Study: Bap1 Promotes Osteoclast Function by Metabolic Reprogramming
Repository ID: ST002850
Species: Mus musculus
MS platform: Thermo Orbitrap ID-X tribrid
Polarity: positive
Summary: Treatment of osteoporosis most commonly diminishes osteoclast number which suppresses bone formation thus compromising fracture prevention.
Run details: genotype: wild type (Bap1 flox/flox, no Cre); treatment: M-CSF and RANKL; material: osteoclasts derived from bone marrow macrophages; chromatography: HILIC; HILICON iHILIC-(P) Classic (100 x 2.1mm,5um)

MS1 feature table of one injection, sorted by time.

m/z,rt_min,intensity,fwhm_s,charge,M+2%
347.025,6.41,5.7e4,9,-,-
184.069,6.41,5.4e4,14,-,-
323.145,6.41,4.9e4,11,-,-
184.068,6.41,4.8e4,9,-,-
589.812,6.41,4.7e4,7,2,-
459.267,6.41,4.6e4,23,-,-
302.172,6.41,3.6e4,16,-,-
291.161,6.41,3.5e4,11,-,-
120.066,6.41,3.2e4,21,-,-
400.244,6.41,2.4e4,21,-,-
133.063,6.41,2.2e4,25,-,-
395.161,6.41,2.2e4,11,-,-
190.107,6.41,1.8e4,20,-,-
469.754,6.41,1.5e4,7,-,-
388.230,6.44,2.2e5,11,1,-
502.298,6.44,1.7e5,9,1,-
456.257,6.44,1.2e5,11,-,-
329.193,6.44,9.0e4,11,-,-
258.145,6.44,8.5e4,9,-,-
176.093,6.44,5.2e4,44,-,-
271.104,6.44,5.0e4,11,-,-
255.064,6.44,4.6e4,7,-,-
206.055,6.44,4.3e4,14,-,-
377.214,6.44,3.6e4,12,-,-
227.187,6.44,3.0e4,14,-,-
438.234,6.44,2.8e4,14,-,-
228.196,6.44,2.6e4,41,-,-
101.060,6.44,2.6e4,9,-,-
205.082,6.47,1.2e5,11,-,-
466.241,6.47,1.0e5,9,1,-
512.780,6.47,9.5e4,9,2,-
343.719,6.47,8.8e4,11,2,-
443.261,6.47,7.9e4,11,-,-
512.512,6.47,7.9e4,5,-,-
329.716,6.47,7.4e4,11,2,-
404.214,6.47,5.9e4,9,-,-
395.204,6.47,5.8e4,11,-,-
473.272,6.47,5.2e4,11,-,-
512.262,6.47,5.1e4,7,-,-
428.251,6.47,4.6e4,9,-,-
540.099,6.47,4.5e4,7,-,-
291.672,6.47,3.4e4,14,-,-
397.208,6.47,3.2e4,14,-,-
314.177,6.47,2.5e4,7,-,-
249.145,6.47,2.3e4,16,-,-
458.248,6.47,2.3e4,7,-,-
514.298,6.47,1.7e4,21,-,-
175.119,6.47,1.2e4,18,-,-
271.158,6.47,1.2e4,18,-,-
372.224,6.50,2.6e5,9,1,-
359.007,6.50,1.6e5,11,-,-
319.198,6.50,1.5e5,16,-,-
430.241,6.50,1.4e5,11,1,11
400.230,6.50,1.0e5,12,1,-
627.346,6.50,9.6e4,9,-,-
301.187,6.50,8.3e4,9,-,-
98.984,6.50,6.9e4,28,-,-
424.219,6.50,6.5e4,9,-,-
461.272,6.50,6.4e4,16,-,-
350.016,6.50,5.2e4,14,-,-
399.129,6.50,5.1e4,7,-,-
416.225,6.50,5.0e4,9,-,-
404.225,6.50,4.6e4,11,-,-
417.246,6.50,4.6e4,9,-,-
682.680,6.50,4.6e4,7,3,-
469.277,6.50,3.7e4,11,-,-
232.166,6.50,3.6e4,7,-,-
415.238,6.50,3.5e4,7,-,-
411.721,6.50,3.4e4,7,2,-
239.642,6.50,3.3e4,12,-,-
516.289,6.50,3.2e4,26,-,-
460.215,6.50,3.2e4,7,-,-
488.283,6.50,3.0e4,18,-,-
388.219,6.50,3.0e4,7,-,-
284.053,6.50,2.8e4,7,-,-
400.256,6.50,2.4e4,7,-,-
234.077,6.50,2.3e4,12,-,-
457.252,6.50,2.2e4,21,-,-
588.992,6.50,1.9e4,11,-,-
429.246,6.50,1.5e4,21,-,-
244.166,6.50,1.5e4,11,-,-
338.342,6.50,1.4e4,16,-,-
394.735,6.50,1.3e4,9,-,-
496.253,6.50,1.2e4,14,-,-
198.053,6.53,2.3e5,9,-,-
431.119,6.53,1.5e5,7,-,-
238.045,6.53,1.2e5,11,-,-
367.198,6.53,6.8e4,9,-,-
731.406,6.53,5.0e4,11,2,-
412.255,6.53,4.1e4,9,-,-
349.208,6.53,3.9e4,9,-,-
206.631,6.53,3.5e4,7,-,-
214.634,6.53,3.5e4,9,-,-
241.049,6.53,3.3e4,9,-,-
351.097,6.53,2.7e4,9,-,-
195.003,6.53,2.4e4,7,-,-
471.267,6.53,2.3e4,19,-,-
124.076,6.53,1.5e4,264,-,-
175.108,6.56,1.9e5,9,-,-
191.066,6.56,8.6e4,9,-,-
